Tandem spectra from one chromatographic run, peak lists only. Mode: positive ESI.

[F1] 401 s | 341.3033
341.3016;100, 109.1080;15, 285.2739;9, 137.1343;7, 209.1296;6, 107.0935;6, 95.0889;5, 245.0949;5, 111.0881;5, 174.1922;5, 110.1066;5, 159.1474;4, 181.0417;4, 339.1368;4, 123.1179;4, 137.1125;4, 151.1524;4

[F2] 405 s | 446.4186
446.4174;100, 384.3797;77, 385.3871;19, 146.1191;11, 340.3611;8, 132.1041;8, 296.3286;7, 382.3650;4, 322.3457;4, 386.3859;3, 429.4145;3, 193.0997;3, 341.3531;3, 388.2289;2, 102.0910;2, 356.1478;2, 135.1141;2, 104.0740;2, 151.0646;2, 207.1374;2

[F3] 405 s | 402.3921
402.3915;100, 340.3551;87, 341.3558;18, 102.0944;11, 384.3803;7, 133.9754;6, 296.3374;6, 132.1037;5, 342.3602;5, 171.0078;4, 125.9889;4, 297.2998;3, 338.3360;3, 95.0906;3, 373.9649;3, 185.0170;3, 340.3015;3, 313.9440;3, 303.0101;3, 341.3006;3, 102.0754;3, 358.2234;3, 309.9348;3, 149.9745;3, 154.9590;3, 249.9892;3, 355.9500;3, 119.9592;2, 209.9622;2, 266.2828;2, 297.9561;2, 121.0723;2, 377.9765;2, 135.9707;2, 102.0593;2, 310.9907;2

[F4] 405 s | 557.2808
198.9737;100, 465.2356;65, 466.2343;20, 557.2841;18, 216.9847;5, 199.9732;4, 109.1031;3, 250.9928;3, 283.2595;3, 467.2430;3, 217.9858;3, 342.8803;3, 217.1266;2, 247.0491;2, 294.1368;2, 194.0827;2, 291.2292;2

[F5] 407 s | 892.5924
535.2989;100, 195.0060;28, 536.3019;16, 176.9925;11, 341.3011;8, 536.2642;6, 535.2096;5, 443.2518;5, 402.2639;5, 537.3174;5, 197.0023;3, 687.4448;3, 381.2943;3, 461.2610;3, 753.4777;3, 250.1875;3, 411.2725;2, 365.1501;2, 517.2951;2, 269.0395;2, 381.2589;2, 600.1825;2, 269.0001;2, 533.3004;2, 211.0932;2

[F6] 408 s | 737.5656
380.2763;100, 381.2726;26, 565.5145;13, 142.0511;10, 144.0516;6, 581.0166;6, 551.5101;5, 198.9695;4, 283.1058;4, 299.1991;4, 283.2222;4, 286.9631;4, 319.2330;4, 239.2365;4, 382.2834;4, 414.3242;4, 679.4556;4

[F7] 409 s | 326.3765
326.3755;100, 186.2222;28, 187.2254;5, 184.2095;4, 184.1797;1, 296.2541;1, 209.9422;1, 257.0770;1, 98.9820;1, 109.8972;1, 181.0781;1, 244.9308;1, 237.1394;1

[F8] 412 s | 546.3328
375.1698;100, 319.1063;41, 376.1718;25, 431.2332;22, 263.0458;8, 432.2350;7, 320.1133;6, 487.3017;4, 393.1784;3, 509.2794;3, 431.1638;2, 488.3051;2, 264.0503;2, 377.1759;1, 321.1174;1, 319.0436;1

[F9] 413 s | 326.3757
326.3745;100, 186.2234;16, 187.2237;6, 196.0935;3, 109.0996;3, 231.8719;3, 310.3152;3, 136.0470;3, 197.0649;2, 166.1227;2, 121.0955;2, 213.0962;2

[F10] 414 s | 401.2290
401.2270;100, 253.1396;17, 399.3087;13, 133.9732;12, 372.2445;12, 340.3528;11, 106.0528;8, 358.2342;8, 197.9724;8, 133.0839;7, 338.9579;6, 155.0179;6, 338.3082;6, 95.9628;6, 276.0366;6, 95.0859;6, 187.0074;6, 232.9390;6, 382.1625;6, 351.9631;6, 130.0550;6, 290.0013;5, 118.9672;5, 152.9802;5, 194.0777;5, 245.9382;5

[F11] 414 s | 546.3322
375.1692;100, 319.1084;47, 431.2264;22, 376.1712;19, 263.0461;13, 432.2367;9, 320.1050;6, 393.1790;4, 487.2915;4, 377.1686;4, 488.3027;3, 509.2822;2, 321.1148;2, 394.1842;2, 480.2171;2, 403.2708;2, 264.0470;2, 391.4458;2, 319.0376;2, 263.1253;2, 393.1440;2, 375.0793;2, 455.9745;2, 179.0677;2, 157.0858;2, 330.1796;2, 410.2831;2, 148.0351;2, 441.1604;2

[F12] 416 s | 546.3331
375.1716;100, 319.1067;77, 376.1768;44, 432.2376;28, 431.2358;28, 263.0422;26, 355.3175;22, 195.0024;16, 320.1050;14, 509.2682;12, 409.9772;7, 541.1575;7, 216.0548;7, 293.2068;6, 487.3104;6, 185.0778;6, 169.0459;6, 191.9274;6, 189.1286;6, 281.0616;6, 431.1267;6, 370.2784;5

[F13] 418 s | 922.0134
922.0112;100, 571.2947;11, 198.9733;7, 279.1727;5, 354.2832;5, 163.0511;5, 210.9645;5, 731.9971;5, 118.0893;4, 407.1757;4, 560.9066;4, 667.1973;4, 577.7848;4, 695.9643;4, 235.0173;4, 438.5158;4, 111.0510;4, 479.2676;4, 586.8604;4

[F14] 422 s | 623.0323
540.0065;100, 623.0330;94, 477.9869;44, 558.0164;35, 393.9700;23, 475.9916;23, 455.9861;20, 413.9779;17, 415.9713;14, 331.9524;13, 541.0120;12, 351.9571;8, 289.9425;8, 457.9844;7, 269.9363;6, 373.9598;5, 395.9645;5, 353.9533;5, 329.9558;5, 559.0200;5, 125.9940;5, 287.9453;5, 507.2688;4, 478.9903;4, 349.9672;4, 204.9731;4, 416.9553;4, 290.9240;4, 291.9381;4, 414.9623;3

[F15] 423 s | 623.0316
540.0056;100, 623.0317;85, 477.9885;44, 558.0170;32, 475.9919;28, 393.9696;27, 455.9859;23, 413.9755;16, 415.9725;15, 331.9528;15, 351.9588;10, 541.0050;10, 395.9658;8, 287.9460;7, 289.9412;7, 478.9844;7, 125.9942;6, 457.9828;5, 333.9491;5, 373.9622;5, 353.9511;5, 311.9450;5, 290.9263;5, 291.9414;5, 352.9458;5, 391.9747;4, 329.9545;4, 559.0147;4, 411.9776;4, 495.9976;3, 354.9384;3, 416.9611;3, 349.9587;3, 204.9752;3, 292.9206;3, 247.9307;3

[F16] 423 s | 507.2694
507.2679;100, 355.3216;10, 155.0093;10, 359.1781;4, 219.1013;3, 205.0546;3, 109.1054;3, 267.0878;2, 240.1484;2, 339.7980;2, 124.0908;2, 181.1554;2, 176.1078;2, 173.0314;2, 356.3310;2

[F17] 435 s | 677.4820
677.4842;100, 535.4592;5, 353.2644;4, 137.1304;3, 135.1138;3, 248.8981;3, 563.3613;3, 536.4635;2, 311.1562;2, 111.1188;2, 335.9948;2, 540.2758;2

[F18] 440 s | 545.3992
545.4026;100, 369.3314;14, 370.3508;11, 371.3441;8, 156.0231;5, 187.1705;5, 355.1838;4, 167.1008;4, 121.1059;4, 115.0791;4, 218.0314;3, 286.1217;3, 373.2283;3

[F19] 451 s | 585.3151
198.9746;100, 493.2632;81, 585.3086;20, 494.2711;14, 558.0179;10, 124.9409;10, 199.9744;7, 493.1945;6, 369.3309;5, 495.2677;5, 216.9841;5, 379.1666;4, 478.0098;4, 566.9672;4, 194.9553;4, 317.1965;4, 315.2471;3, 329.9574;3, 200.9486;3, 289.9188;3

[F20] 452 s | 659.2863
659.2856;100, 369.3346;13, 370.3449;13, 523.4716;12, 123.0409;10, 583.2596;7, 109.1092;7, 267.1167;7, 211.1435;6, 163.1081;6, 137.0615;6, 125.0255;6, 176.0607;6, 268.9907;6, 441.2671;6, 601.2855;6, 229.1236;5, 99.1210;5, 127.0027;5, 524.4767;5, 644.5098;5, 107.0931;5, 182.0486;5, 607.2044;5

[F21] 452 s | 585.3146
198.9750;100, 493.2608;56, 558.0098;12, 216.9854;11, 494.2654;9, 495.2646;6, 284.3075;5, 513.4359;5, 349.0356;5, 433.9871;5, 476.9834;4, 191.1481;4, 159.1205;4, 247.1580;4, 381.2314;4

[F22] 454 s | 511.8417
199.1815;100, 227.1747;85, 201.1234;69, 256.2624;58, 338.2316;55, 209.1904;47, 328.1858;43, 283.2600;36, 356.2440;32, 229.1196;29, 310.2315;29, 342.2012;26, 245.1861;25, 341.3035;22, 441.2657;21, 469.3238;19, 185.1653;18, 326.2412;16, 102.0603;16, 228.1815;16, 442.2683;15, 130.0492;14, 183.1130;14, 451.3107;14, 215.1022;13, 213.1575;13, 395.2619;11, 210.1944;10, 311.1949;9, 459.2726;9, 396.2526;9, 339.2398;9, 132.1054;9, 283.1977;8, 284.2624;8, 216.1065;8

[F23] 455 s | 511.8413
199.1803;100, 227.1735;91, 201.1231;66, 338.2324;48, 328.1861;46, 229.1184;44, 441.2672;39, 209.1902;35, 356.2409;35, 342.1971;30, 256.2610;30, 310.2367;27, 215.1027;22, 213.1590;22, 102.0586;18, 283.2625;17, 185.1651;17, 451.3139;16, 226.2176;16, 339.2320;15, 130.0522;14, 341.3004;14, 469.3214;14, 245.1846;13, 191.1819;13, 442.2724;13, 326.2387;13, 283.1977;12, 360.2125;12, 202.1249;11, 328.2465;11, 183.1166;10, 109.1071;10, 228.1775;10, 135.1167;10, 154.1633;10

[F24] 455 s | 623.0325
540.0057;100, 623.0325;88, 477.9884;38, 558.0162;32, 393.9677;24, 475.9922;24, 455.9851;21, 415.9716;18, 331.9528;17, 413.9734;16, 541.0086;11, 457.9805;9, 351.9573;9, 289.9399;7, 353.9533;6, 391.9726;6, 478.9797;5, 373.9609;5, 290.9256;5, 395.9643;5, 559.0206;5, 247.9298;5, 291.9375;4, 349.9654;4, 245.9348;4, 352.9451;4, 287.9464;4, 329.9522;4, 267.9417;4, 269.9353;4, 333.9443;4, 494.0040;3, 125.9932;3, 371.9670;3

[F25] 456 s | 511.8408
256.2639;100, 227.1763;89, 199.1804;76, 201.1239;65, 283.2617;59, 328.1847;42, 209.1911;41, 229.1226;41, 341.3085;26, 441.2654;26, 338.2309;25, 310.2402;25, 342.2008;24, 130.0532;22, 257.2553;21, 185.1658;19, 356.2432;19, 226.2179;19, 109.1005;18, 183.1136;18, 215.1004;16, 102.0607;16, 202.1281;15, 455.2875;15, 360.2222;15, 228.1774;14, 284.2659;14, 138.0906;14, 267.2421;14, 132.1032;13, 213.1607;13, 395.2650;12, 228.2308;12, 320.2167;12, 191.1819;12, 442.2674;11

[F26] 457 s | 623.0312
540.0051;100, 623.0310;96, 477.9878;43, 558.0157;36, 393.9690;29, 475.9931;22, 455.9865;21, 413.9762;18, 415.9702;16, 331.9529;15, 541.0080;13, 351.9588;11, 289.9435;8, 457.9828;6, 329.9570;6, 353.9543;6, 373.9639;6, 352.9455;5, 287.9446;5, 267.9396;4, 559.0217;4, 478.9763;4, 333.9514;4, 395.9677;4, 476.9938;4

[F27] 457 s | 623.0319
540.0061;100, 623.0319;77, 477.9896;41, 558.0175;35, 475.9933;24, 455.9868;23, 393.9712;22, 415.9734;15, 413.9739;13, 331.9525;13, 351.9565;11, 541.0093;11, 289.9432;8, 478.9868;6, 457.9789;6, 269.9366;5, 559.0173;5, 353.9527;5, 290.9252;5, 373.9641;5, 329.9576;5, 333.9498;5, 395.9637;5, 291.9373;4, 287.9467;4, 352.9439;4, 311.9477;4, 125.9938;4, 309.9512;4, 247.9317;3, 292.9210;3, 416.9659;3, 274.9289;3, 411.9756;3, 267.9458;3, 332.9392;3

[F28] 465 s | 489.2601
489.2644;100, 341.1750;14, 487.3734;13, 301.2075;7, 113.1054;6, 196.0678;6, 313.2676;6, 318.7736;6, 195.0052;5, 290.1888;5, 369.3364;5, 201.0484;5

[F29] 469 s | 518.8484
199.1818;100, 201.1236;41, 227.1752;39, 328.1845;25, 352.2432;23, 205.1945;22, 245.1841;20, 229.1170;19, 109.1057;19, 240.2297;18, 441.2643;18, 130.0555;16, 185.1632;16, 465.3321;16, 326.2433;15, 370.2498;14, 324.2564;14, 342.2072;13, 215.1030;12, 228.1796;12, 353.2380;12, 342.2699;12, 200.1856;11, 324.2020;11, 360.2122;11, 295.2412;11, 183.1125;10, 132.1039;10, 327.2433;10, 102.0618;10, 285.1447;10, 202.1297;9, 283.2061;9, 483.3656;9, 95.0904;8, 253.2310;8

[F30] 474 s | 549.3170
549.3188;100, 95.0901;11, 402.2271;6, 547.4174;6, 97.0546;5, 219.0963;5, 302.9475;5, 313.1182;5, 239.9921;5, 303.0809;5, 305.2021;5, 381.3055;5, 133.1057;4, 269.0809;4, 177.0680;4, 239.2299;4, 411.2065;4, 199.9895;4, 137.1323;4

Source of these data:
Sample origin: Bacillus subtilis
MS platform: maXis
Strain: EA-CB0015
Genotype: morphotype T
Dataset: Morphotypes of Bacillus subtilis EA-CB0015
